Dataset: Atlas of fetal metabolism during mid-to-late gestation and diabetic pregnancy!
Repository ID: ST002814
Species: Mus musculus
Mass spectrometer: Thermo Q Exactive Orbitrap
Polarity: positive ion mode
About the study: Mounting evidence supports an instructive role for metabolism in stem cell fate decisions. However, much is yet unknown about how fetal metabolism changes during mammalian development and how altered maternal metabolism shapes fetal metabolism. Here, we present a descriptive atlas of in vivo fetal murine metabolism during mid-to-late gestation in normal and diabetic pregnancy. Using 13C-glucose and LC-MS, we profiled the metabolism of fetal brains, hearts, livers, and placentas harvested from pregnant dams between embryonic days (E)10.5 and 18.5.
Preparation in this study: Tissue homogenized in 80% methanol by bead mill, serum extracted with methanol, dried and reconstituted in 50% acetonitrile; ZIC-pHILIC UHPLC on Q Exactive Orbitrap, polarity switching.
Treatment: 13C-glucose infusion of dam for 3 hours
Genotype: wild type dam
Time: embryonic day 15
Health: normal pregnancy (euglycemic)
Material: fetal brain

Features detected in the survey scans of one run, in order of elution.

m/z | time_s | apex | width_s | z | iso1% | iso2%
212.121 | 1289 | 6.5e3 | 67 | - | - | -
419.891 | 1289 | 4.1e3 | 146 | - | - | -
156.002 | 1293 | 1.3e4 | 153 | - | - | -
143.030 | 1293 | 7.4e3 | 208 | - | - | -
206.943 | 1293 | 7.3e3 | 160 | - | - | -
219.971 | 1293 | 5.5e3 | 143 | - | - | -
212.176 | 1296 | 6.3e4 | 72 | 1 | 7 | -
145.018 | 1296 | 2.3e4 | 398 | - | - | -
275.977 | 1296 | 5.2e3 | 143 | - | - | -
296.925 | 1300 | 2.3e4 | 170 | - | - | -
233.967 | 1300 | 1.7e4 | 174 | - | - | -
450.009 | 1300 | 5.9e3 | 160 | - | - | -
171.120 | 1300 | 4.4e3 | 21 | - | - | -
379.898 | 1300 | 4.3e3 | 66 | - | - | -
445.053 | 1300 | 4.1e3 | 76 | - | - | -
253.146 | 1300 | 3.8e3 | 35 | - | - | -
212.131 | 1303 | 2.5e4 | 28 | - | - | -
331.943 | 1303 | 4.3e3 | 34 | - | - | -
370.232 | 1303 | 4.2e3 | 87 | - | - | -
161.050 | 1303 | 4.1e3 | 143 | - | - | -
195.982 | 1307 | 3.5e4 | 167 | - | - | -
162.045 | 1307 | 1.4e4 | 239 | - | - | -
277.956 | 1307 | 1.2e4 | 173 | - | - | -
212.050 | 1307 | 1.0e4 | 25 | - | - | -
174.013 | 1307 | 7.2e3 | 153 | - | - | -
215.102 | 1307 | 6.9e3 | 198 | - | - | -
538.838 | 1307 | 6.4e3 | 146 | - | - | -
352.970 | 1307 | 6.3e3 | 142 | - | - | -
223.050 | 1307 | 6.2e3 | 205 | - | - | -
278.927 | 1307 | 5.2e3 | 132 | - | - | -
223.954 | 1307 | 5.0e3 | 150 | - | - | -
421.320 | 1307 | 3.9e3 | 21 | - | - | -
250.993 | 1310 | 3.8e4 | 170 | - | - | -
174.000 | 1310 | 2.7e4 | 167 | - | - | -
163.029 | 1310 | 2.3e4 | 219 | - | - | -
251.977 | 1310 | 2.2e4 | 173 | - | - | -
157.028 | 1310 | 1.2e4 | 142 | - | - | -
199.979 | 1310 | 9.8e3 | 160 | - | - | -
203.006 | 1310 | 6.9e3 | 150 | - | - | -
468.242 | 1310 | 5.1e3 | 188 | - | - | -
200.164 | 1310 | 4.6e3 | 48 | - | - | -
216.122 | 1310 | 4.1e3 | 87 | - | - | -
384.219 | 1310 | 3.9e3 | 48 | - | - | -
251.993 | 1310 | 3.9e3 | 90 | - | - | -
189.148 | 1310 | 3.9e3 | 35 | - | - | -
119.039 | 1314 | 1.4e5 | 212 | - | - | -
124.041 | 1314 | 9.6e3 | 177 | - | - | -
222.946 | 1314 | 8.4e3 | 160 | - | - | -
188.024 | 1314 | 5.6e3 | 181 | - | - | -
360.901 | 1314 | 5.4e3 | 136 | - | - | -
284.294 | 1314 | 5.2e3 | 48 | - | - | -
259.962 | 1314 | 4.6e3 | 136 | - | - | -
275.956 | 1314 | 4.6e3 | 143 | - | - | -
104.082 | 1314 | 4.2e3 | 24 | - | - | -
308.090 | 1314 | 3.8e3 | 41 | - | - | -
121.019 | 1317 | 3.0e4 | 215 | - | - | -
257.966 | 1317 | 7.5e3 | 150 | - | - | -
352.936 | 1317 | 5.1e3 | 146 | - | - | -
342.201 | 1317 | 4.0e3 | 86 | - | - | -
247.982 | 1321 | 1.2e4 | 157 | - | - | -
212.117 | 1321 | 1.2e4 | 17 | - | - | -
168.043 | 1321 | 1.1e4 | 215 | - | - | -
180.002 | 1321 | 8.6e3 | 153 | - | - | -
437.897 | 1321 | 6.8e3 | 149 | - | - | -
288.195 | 1321 | 4.0e3 | 69 | - | - | -
273.959 | 1324 | 6.2e4 | 170 | - | - | -
178.968 | 1324 | 1.2e4 | 153 | - | - | -
212.139 | 1324 | 9.5e3 | 31 | - | - | -
182.028 | 1324 | 6.1e3 | 160 | - | - | -
164.024 | 1324 | 6.1e3 | 181 | - | - | -
218.984 | 1324 | 5.5e3 | 150 | - | - | -
142.051 | 1324 | 5.1e3 | 157 | - | - | -
281.970 | 1324 | 4.6e3 | 111 | - | - | -
151.086 | 1324 | 3.8e3 | 91 | - | - | -
282.972 | 1327 | 1.2e4 | 160 | - | - | -
217.949 | 1327 | 6.4e3 | 153 | - | - | -
245.019 | 1327 | 6.1e3 | 157 | - | - | -
180.964 | 1327 | 5.5e3 | 153 | - | - | -
341.937 | 1327 | 4.6e3 | 27 | - | - | -
212.131 | 1331 | 4.3e4 | 18 | - | - | -
95.040 | 1331 | 1.4e4 | 181 | - | - | -
215.973 | 1331 | 1.1e4 | 157 | - | - | -
212.114 | 1331 | 8.0e3 | 38 | - | - | -
191.027 | 1331 | 5.0e3 | 111 | - | - | -
298.921 | 1331 | 3.9e3 | 21 | - | - | -
138.070 | 1334 | 8.1e3 | 171 | - | - | -
260.997 | 1334 | 7.7e3 | 153 | - | - | -
118.006 | 1334 | 6.0e3 | 157 | - | - | -
347.980 | 1334 | 5.8e3 | 146 | - | - | -
375.924 | 1334 | 5.2e3 | 115 | - | - | -
415.914 | 1334 | 4.9e3 | 66 | - | - | -
271.089 | 1334 | 4.9e3 | 97 | - | - | -
421.320 | 1334 | 4.3e3 | 31 | - | - | -
227.062 | 1334 | 3.8e3 | 21 | - | - | -
140.997 | 1338 | 1.6e4 | 232 | - | - | -
199.995 | 1338 | 1.6e4 | 160 | - | - | -
165.067 | 1338 | 1.3e4 | 201 | - | - | -
134.045 | 1338 | 4.1e3 | 35 | - | - | -
471.882 | 1338 | 4.1e3 | 24 | - | - | -
153.957 | 1338 | 3.9e3 | 20 | - | - | -
173.016 | 1341 | 2.9e4 | 167 | - | - | -
269.004 | 1341 | 1.6e4 | 170 | - | - | -
325.959 | 1341 | 7.2e3 | 153 | - | - | -
437.923 | 1341 | 6.8e3 | 150 | - | - | -
203.993 | 1341 | 6.5e3 | 153 | - | - | -
419.914 | 1341 | 6.2e3 | 150 | - | - | -
282.924 | 1341 | 5.9e3 | 139 | - | - | -
284.987 | 1341 | 4.1e3 | 31 | - | - | -
212.105 | 1345 | 4.6e4 | 226 | - | - | -
195.977 | 1345 | 1.8e4 | 167 | - | - | -
139.029 | 1345 | 1.5e4 | 205 | - | - | -
216.047 | 1345 | 1.4e4 | 163 | - | - | -
125.038 | 1345 | 1.0e4 | 181 | - | - | -
155.990 | 1345 | 7.1e3 | 161 | - | - | -
123.007 | 1345 | 5.9e3 | 136 | - | - | -
458.884 | 1345 | 5.0e3 | 128 | - | - | -
183.027 | 1345 | 4.9e3 | 24 | - | - | -
171.120 | 1345 | 4.4e3 | 41 | - | - | -
536.861 | 1345 | 4.3e3 | 129 | - | - | -
112.076 | 1345 | 3.8e3 | 86 | - | - | -
139.018 | 1348 | 1.2e5 | 204 | - | - | -
141.051 | 1348 | 4.4e4 | 201 | - | - | -
159.007 | 1348 | 7.0e3 | 201 | - | - | -
183.097 | 1348 | 5.9e3 | 157 | - | - | -
88.058 | 1348 | 5.0e3 | 187 | - | - | -
240.997 | 1348 | 4.9e3 | 69 | - | - | -
166.046 | 1351 | 7.5e4 | 225 | - | - | -
180.044 | 1351 | 2.8e4 | 214 | - | - | -
403.936 | 1351 | 8.0e3 | 153 | - | - | -
200.931 | 1351 | 6.7e3 | 139 | - | - | -
124.004 | 1351 | 5.2e3 | 153 | - | - | -
182.023 | 1355 | 6.2e4 | 215 | - | - | -
239.963 | 1355 | 9.9e3 | 156 | - | - | -
143.048 | 1355 | 7.3e3 | 177 | - | - | -
180.086 | 1355 | 6.0e3 | 170 | - | - | -
100.024 | 1355 | 5.8e3 | 153 | - | - | -
223.985 | 1355 | 5.4e3 | 143 | - | - | -
212.015 | 1358 | 5.0e4 | 40 | - | - | -
137.983 | 1358 | 4.2e4 | 163 | - | - | -
186.944 | 1358 | 4.1e4 | 163 | 1 | 13 | 15
122.006 | 1358 | 4.1e4 | 163 | - | - | -
202.921 | 1358 | 4.0e4 | 160 | - | - | -
120.972 | 1358 | 3.9e4 | 163 | 1 | 14 | -
97.992 | 1358 | 3.8e4 | 188 | - | - | -
162.929 | 1358 | 3.3e4 | 163 | - | - | -
203.955 | 1358 | 2.8e4 | 167 | - | - | -
291.067 | 1358 | 1.9e4 | 139 | - | - | -
275.090 | 1358 | 1.8e4 | 155 | - | - | -
136.949 | 1358 | 1.8e4 | 160 | - | - | -
290.034 | 1358 | 1.7e4 | 142 | - | - | -
96.958 | 1358 | 1.5e4 | 153 | - | - | -
268.892 | 1358 | 1.0e4 | 160 | - | - | -
197.008 | 1358 | 1.0e4 | 149 | - | - | -
304.936 | 1358 | 7.6e3 | 150 | - | - | -
261.945 | 1358 | 7.1e3 | 150 | - | - | -
312.999 | 1358 | 4.4e3 | 14 | - | - | -
128.953 | 1362 | 9.2e4 | 180 | - | - | -
274.056 | 1362 | 2.0e4 | 153 | - | - | -
226.936 | 1362 | 1.8e4 | 160 | - | - | -
163.032 | 1362 | 1.5e4 | 167 | - | - | -
198.096 | 1362 | 1.2e4 | 194 | - | - | -
166.975 | 1362 | 1.2e4 | 177 | - | - | -
356.005 | 1362 | 1.0e4 | 62 | - | - | -
202.068 | 1362 | 9.5e3 | 153 | - | - | -
340.040 | 1362 | 8.2e3 | 55 | - | - | -
212.012 | 1365 | 8.6e4 | 89 | - | - | -
212.053 | 1365 | 1.7e4 | 160 | - | - | -
126.052 | 1365 | 1.6e4 | 156 | - | - | -
212.069 | 1365 | 1.6e4 | 27 | - | - | -
212.033 | 1368 | 1.5e4 | 180 | - | - | -
408.367 | 1368 | 1.2e4 | 17 | - | - | -
149.023 | 1372 | 2.3e5 | 20 | 1 | 10 | -
432.237 | 1372 | 1.6e5 | 17 | 1 | 26 | -
383.216 | 1372 | 1.3e5 | 23 | 1 | 18 | -
278.210 | 1372 | 1.2e5 | 20 | 1 | 17 | -
415.210 | 1372 | 1.0e5 | 17 | 1 | 23 | -
329.004 | 1372 | 7.5e4 | 20 | - | - | -
205.085 | 1372 | 7.4e4 | 20 | - | - | -
295.237 | 1372 | 7.0e4 | 17 | - | - | -
327.007 | 1372 | 6.9e4 | 20 | - | - | -
213.094 | 1372 | 6.5e4 | 17 | - | - | -
351.936 | 1372 | 6.1e4 | 166 | - | - | -
405.198 | 1372 | 5.7e4 | 23 | - | - | -
304.247 | 1372 | 5.7e4 | 20 | - | - | -
190.049 | 1372 | 5.7e4 | 23 | - | - | -
332.278 | 1372 | 5.5e4 | 17 | - | - | -
214.179 | 1372 | 5.5e4 | 23 | - | - | -
256.058 | 1372 | 5.4e4 | 43 | - | - | -
315.252 | 1372 | 5.0e4 | 20 | - | - | -
258.242 | 1372 | 4.8e4 | 20 | - | - | -
199.169 | 1372 | 4.8e4 | 20 | - | - | -
223.096 | 1372 | 4.8e4 | 20 | - | - | -
288.252 | 1372 | 4.7e4 | 17 | - | - | -
370.232 | 1372 | 4.4e4 | 23 | - | - | -
406.221 | 1372 | 4.4e4 | 23 | - | - | -
318.299 | 1372 | 4.4e4 | 17 | - | - | -
244.226 | 1372 | 4.3e4 | 20 | - | - | -
346.981 | 1372 | 4.3e4 | 170 | - | - | -
258.205 | 1372 | 3.8e4 | 20 | - | - | -
211.169 | 1372 | 3.6e4 | 23 | - | - | -
353.265 | 1372 | 3.5e4 | 13 | - | - | -
330.216 | 1372 | 3.4e4 | 20 | - | - | -
375.936 | 1372 | 3.3e4 | 23 | - | - | -
105.074 | 1372 | 3.2e4 | 54 | - | - | -
378.899 | 1372 | 3.1e4 | 23 | - | - | -
418.892 | 1372 | 3.0e4 | 173 | - | - | -
423.248 | 1372 | 2.9e4 | 23 | - | - | -
374.902 | 1372 | 2.9e4 | 173 | - | - | -
216.195 | 1372 | 2.8e4 | 20 | - | - | -
124.097 | 1372 | 2.7e4 | 745 | - | - | -
284.196 | 1372 | 2.7e4 | 30 | - | - | -
227.211 | 1372 | 2.7e4 | 30 | - | - | -
381.296 | 1372 | 2.6e4 | 17 | - | - | -
353.206 | 1372 | 2.6e4 | 23 | - | - | -
246.195 | 1372 | 2.5e4 | 17 | - | - | -
177.054 | 1372 | 2.5e4 | 20 | - | - | -
227.200 | 1372 | 2.5e4 | 20 | - | - | -
86.060 | 1372 | 2.5e4 | 33 | - | - | -
306.299 | 1372 | 2.5e4 | 13 | - | - | -
438.377 | 1372 | 2.5e4 | 20 | - | - | -
219.098 | 1372 | 2.4e4 | 20 | - | - | -
249.185 | 1372 | 2.4e4 | 20 | - | - | -
313.189 | 1372 | 2.3e4 | 23 | - | - | -
91.054 | 1372 | 2.3e4 | 20 | - | - | -
162.112 | 1372 | 2.3e4 | 23 | - | - | -
331.001 | 1372 | 2.3e4 | 20 | - | - | -
313.982 | 1372 | 2.3e4 | 34 | - | - | -
310.200 | 1372 | 2.3e4 | 23 | - | - | -
217.179 | 1372 | 2.2e4 | 23 | - | - | -
316.284 | 1372 | 2.2e4 | 23 | - | - | -
373.944 | 1372 | 2.2e4 | 27 | - | - | -
452.880 | 1372 | 2.1e4 | 20 | - | - | -
262.237 | 1372 | 2.1e4 | 20 | - | - | -
350.325 | 1372 | 2.1e4 | 17 | - | - | -
255.231 | 1372 | 2.1e4 | 20 | - | - | -
328.201 | 1372 | 2.1e4 | 17 | - | - | -
482.403 | 1372 | 2.1e4 | 17 | - | - | -
348.309 | 1372 | 2.1e4 | 13 | - | - | -
318.938 | 1372 | 2.1e4 | 27 | - | - | -
240.170 | 1372 | 2.1e4 | 30 | - | - | -
394.351 | 1372 | 2.1e4 | 23 | - | - | -
376.341 | 1372 | 2.0e4 | 13 | - | - | -
242.211 | 1372 | 2.0e4 | 20 | - | - | -
173.128 | 1372 | 2.0e4 | 173 | - | - | -
230.210 | 1372 | 1.8e4 | 17 | - | - | -
167.106 | 1372 | 1.8e4 | 23 | - | - | -
453.903 | 1372 | 1.8e4 | 17 | - | - | -
299.257 | 1372 | 1.8e4 | 17 | - | - | -
283.262 | 1372 | 1.8e4 | 17 | - | - | -
232.190 | 1372 | 1.8e4 | 17 | - | - | -
388.210 | 1372 | 1.7e4 | 13 | - | - | -
344.033 | 1372 | 1.7e4 | 13 | - | - | -
424.362 | 1372 | 1.7e4 | 13 | - | - | -
107.070 | 1372 | 1.7e4 | 201 | - | - | -
285.216 | 1372 | 1.7e4 | 13 | - | - | -
182.117 | 1372 | 1.7e4 | 27 | - | - | -
335.156 | 1372 | 1.7e4 | 27 | - | - | -
380.336 | 1372 | 1.7e4 | 17 | - | - | -
421.172 | 1372 | 1.7e4 | 17 | - | - | -
267.171 | 1372 | 1.6e4 | 13 | - | - | -
392.286 | 1372 | 1.6e4 | 23 | - | - | -
204.159 | 1372 | 1.5e4 | 23 | - | - | -
153.127 | 1372 | 1.5e4 | 20 | - | - | -
257.221 | 1372 | 1.5e4 | 20 | - | - | -
287.221 | 1372 | 1.5e4 | 27 | - | - | -
243.137 | 1372 | 1.5e4 | 23 | - | - | -
286.200 | 1372 | 1.5e4 | 27 | - | - | -
336.309 | 1372 | 1.5e4 | 13 | - | - | -
251.127 | 1372 | 1.5e4 | 13 | - | - | -
545.997 | 1372 | 1.5e4 | 23 | - | - | -
223.168 | 1372 | 1.4e4 | 17 | - | - | -
188.164 | 1372 | 1.4e4 | 20 | - | - | -
122.081 | 1372 | 1.4e4 | 37 | - | - | -
364.341 | 1372 | 1.4e4 | 13 | - | - | -
292.283 | 1372 | 1.4e4 | 13 | - | - | -
293.221 | 1372 | 1.3e4 | 13 | - | - | -
311.944 | 1372 | 1.3e4 | 17 | - | - | -
220.181 | 1372 | 1.3e4 | 47 | - | - | -
294.205 | 1372 | 1.2e4 | 17 | - | - | -
452.393 | 1372 | 1.2e4 | 13 | - | - | -
316.187 | 1372 | 1.2e4 | 17 | - | - | -
296.050 | 1372 | 1.1e4 | 47 | - | - | -
331.201 | 1372 | 1.0e4 | 17 | - | - | -
168.138 | 1372 | 1.0e4 | 70 | - | - | -
171.088 | 1372 | 1.0e4 | 34 | - | - | -
399.249 | 1372 | 1.0e4 | 20 | - | - | -
225.184 | 1372 | 1.0e4 | 13 | - | - | -
447.913 | 1375 | 1.6e5 | 20 | - | - | -
238.179 | 1375 | 1.3e5 | 23 | 1 | 15 | -
449.910 | 1375 | 1.3e5 | 20 | - | - | -
430.887 | 1375 | 1.2e5 | 20 | - | - | -
250.179 | 1375 | 1.1e5 | 23 | 1 | 17 | -
445.916 | 1375 | 8.7e4 | 17 | - | - | -
330.169 | 1375 | 8.3e4 | 20 | 1 | 16 | -
432.884 | 1375 | 8.2e4 | 17 | - | - | -
428.890 | 1375 | 5.6e4 | 17 | - | - | -
272.258 | 1375 | 5.6e4 | 20 | - | - | -
200.164 | 1375 | 5.5e4 | 23 | - | - | -
451.907 | 1375 | 5.1e4 | 17 | - | - | -
300.289 | 1375 | 3.9e4 | 17 | - | - | -
224.200 | 1375 | 3.8e4 | 20 | - | - | -
434.881 | 1375 | 3.1e4 | 17 | - | - | -
267.206 | 1375 | 3.0e4 | 13 | - | - | -
222.148 | 1375 | 3.0e4 | 20 | - | - | -
261.159 | 1375 | 2.3e4 | 23 | - | - | -
297.159 | 1375 | 2.3e4 | 23 | - | - | -
680.478 | 1375 | 2.3e4 | 17 | - | - | -
400.886 | 1375 | 2.2e4 | 34 | - | - | -
336.325 | 1375 | 2.1e4 | 17 | - | - | -
370.981 | 1375 | 2.0e4 | 30 | - | - | -
177.127 | 1375 | 1.9e4 | 20 | - | - | -
174.148 | 1375 | 1.8e4 | 20 | - | - | -
144.138 | 1375 | 1.8e4 | 27 | - | - | -
226.179 | 1375 | 1.7e4 | 23 | - | - | -
286.273 | 1375 | 1.6e4 | 20 | - | - | -
240.195 | 1375 | 1.5e4 | 17 | - | - | -
268.190 | 1375 | 1.5e4 | 23 | - | - | -
161.096 | 1375 | 1.5e4 | 17 | - | - | -
166.086 | 1375 | 1.5e4 | 30 | - | - | -
184.133 | 1375 | 1.5e4 | 27 | - | - | -
194.154 | 1375 | 1.4e4 | 23 | - | - | -
269.185 | 1375 | 1.4e4 | 17 | - | - | -
253.190 | 1375 | 1.3e4 | 13 | - | - | -
201.184 | 1375 | 1.3e4 | 20 | - | - | -
201.159 | 1375 | 1.3e4 | 30 | - | - | -
197.153 | 1375 | 1.3e4 | 23 | - | - | -
212.111 | 1375 | 1.3e4 | 165 | - | - | -
154.122 | 1375 | 1.3e4 | 27 | - | - | -
213.184 | 1375 | 1.3e4 | 30 | - | - | -
265.190 | 1375 | 1.1e4 | 13 | - | - | -
146.117 | 1375 | 1.1e4 | 27 | - | - | -
241.216 | 1375 | 1.1e4 | 13 | - | - | -
163.075 | 1375 | 1.1e4 | 23 | - | - | -
95.061 | 1375 | 1.1e4 | 77 | - | - | -
299.304 | 1375 | 1.0e4 | 70 | - | - | -
274.175 | 1375 | 1.0e4 | 30 | - | - | -
346.030 | 1375 | 9.2e3 | 17 | - | - | -
150.076 | 1375 | 7.0e3 | 267 | - | - | -
237.195 | 1378 | 2.3e5 | 23 | 1 | 15 | -
117.070 | 1378 | 1.1e5 | 23 | - | - | -
158.154 | 1378 | 8.4e4 | 23 | - | - | -
228.232 | 1378 | 6.7e4 | 20 | - | - | -
200.200 | 1378 | 5.2e4 | 20 | - | - | -
172.169 | 1378 | 4.3e4 | 20 | - | - | -
231.116 | 1378 | 3.5e4 | 23 | - | - | -
186.185 | 1378 | 3.0e4 | 20 | - | - | -
225.195 | 1378 | 2.8e4 | 23 | - | - | -
256.226 | 1378 | 2.8e4 | 20 | - | - | -
214.216 | 1378 | 2.6e4 | 17 | - | - | -
198.185 | 1378 | 2.4e4 | 20 | - | - | -
186.148 | 1378 | 2.1e4 | 30 | - | - | -
355.367 | 1378 | 2.0e4 | 17 | - | - | -
396.914 | 1378 | 1.8e4 | 59 | - | - | -
327.077 | 1378 | 1.8e4 | 13 | - | - | -
91.055 | 1378 | 1.5e4 | 10 | - | - | -
193.158 | 1378 | 1.5e4 | 23 | - | - | -
212.050 | 1378 | 1.3e4 | 20 | - | - | -
147.080 | 1378 | 1.0e4 | 30 | - | - | -
170.154 | 1378 | 9.0e3 | 30 | - | - | -
338.340 | 1382 | 1.7e5 | 20 | 1 | 22 | -
249.195 | 1382 | 1.4e5 | 20 | 1 | 14 | -
256.263 | 1382 | 1.2e5 | 17 | 1 | 18 | -
236.073 | 1382 | 6.7e4 | 27 | - | - | -
210.185 | 1382 | 5.8e4 | 20 | - | - | -
190.957 | 1382 | 5.1e4 | 27 | - | - | -
188.957 | 1382 | 5.0e4 | 24 | - | - | -
220.169 | 1382 | 4.3e4 | 17 | - | - | -
151.086 | 1382 | 3.2e4 | 27 | - | - | -
181.133 | 1382 | 2.9e4 | 20 | - | - | -
180.101 | 1382 | 2.9e4 | 23 | - | - | -
223.180 | 1382 | 2.3e4 | 17 | - | - | -
284.294 | 1382 | 2.2e4 | 30 | - | - | -
241.085 | 1382 | 2.2e4 | 17 | - | - | -
156.138 | 1382 | 2.0e4 | 23 | - | - | -
250.987 | 1382 | 1.8e4 | 17 | - | - | -
230.117 | 1382 | 1.8e4 | 27 | - | - | -
165.102 | 1382 | 1.6e4 | 23 | - | - | -
226.122 | 1382 | 1.6e4 | 17 | - | - | -
222.184 | 1382 | 1.6e4 | 17 | - | - | -
219.047 | 1382 | 1.6e4 | 20 | - | - | -
433.355 | 1382 | 1.5e4 | 17 | - | - | -
162.091 | 1382 | 1.5e4 | 20 | - | - | -
119.085 | 1382 | 1.0e4 | 44 | - | - | -
263.211 | 1382 | 9.9e3 | 13 | - | - | -
218.153 | 1382 | 9.5e3 | 13 | - | - | -
178.122 | 1382 | 9.3e3 | 20 | - | - | -
221.016 | 1382 | 8.6e3 | 44 | - | - | -
220.132 | 1385 | 1.0e5 | 20 | 1 | 15 | -
169.133 | 1385 | 6.1e4 | 34 | - | - | -
236.200 | 1385 | 2.7e4 | 17 | - | - | -
391.959 | 1385 | 1.8e4 | 175 | - | - | -
212.054 | 1385 | 1.5e4 | 14 | - | - | -
257.099 | 1385 | 9.5e3 | 14 | - | - | -
150.091 | 1385 | 8.2e3 | 20 | - | - | -
250.191 | 1385 | 7.2e3 | 17 | - | - | -
202.122 | 1388 | 8.9e4 | 17 | 1 | 13 | -
212.131 | 1388 | 3.7e4 | 34 | - | - | -
158.096 | 1388 | 3.1e4 | 20 | - | - | -
181.169 | 1388 | 1.9e4 | 17 | - | - | -
226.158 | 1388 | 1.7e4 | 14 | - | - | -
